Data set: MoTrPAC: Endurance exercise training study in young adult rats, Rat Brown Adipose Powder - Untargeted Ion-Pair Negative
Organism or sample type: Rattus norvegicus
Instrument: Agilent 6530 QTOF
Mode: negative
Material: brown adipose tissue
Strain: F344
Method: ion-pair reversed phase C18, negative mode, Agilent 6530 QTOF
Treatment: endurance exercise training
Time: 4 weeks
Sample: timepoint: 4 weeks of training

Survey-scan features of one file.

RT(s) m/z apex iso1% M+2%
407 570.282 2.9e3 - -
407 926.010 2.6e3 - -
407 272.951 2.6e3 - -
407 226.926 2.2e3 - -
407 958.947 2.1e3 - -
408 504.985 3.4e3 - -
408 962.958 2.0e3 - -
409 373.024 9.2e3 - -
409 379.039 8.0e3 - -
409 506.998 7.4e3 - -
409 395.005 7.4e3 - -
409 435.021 6.3e3 - -
409 502.990 5.8e3 - -
409 332.971 5.6e3 - -
409 352.956 4.6e3 - -
409 679.010 4.6e3 - -
409 513.016 4.5e3 - -
409 524.971 4.3e3 - -
409 611.043 4.0e3 - -
409 521.034 2.0e3 - -
409 526.968 2.0e3 - -
410 263.008 9.2e3 - -
410 261.030 7.0e3 - -
410 218.982 5.4e3 - -
410 457.003 5.2e3 - -
410 445.049 5.0e3 - -
410 387.059 4.8e3 - -
410 499.051 3.2e3 - -
411 536.007 2.7e3 - -
412 449.002 3.7e3 - -
412 866.943 3.6e3 - -
413 981.019 1.0e4 63 -
413 674.979 3.2e3 - -
413 770.945 2.8e3 - -
413 948.949 2.3e3 - -
414 485.970 9.0e3 - -
414 987.036 4.4e3 - -
414 617.062 3.3e3 - -
414 639.042 3.1e3 - -
414 943.078 2.9e3 - -
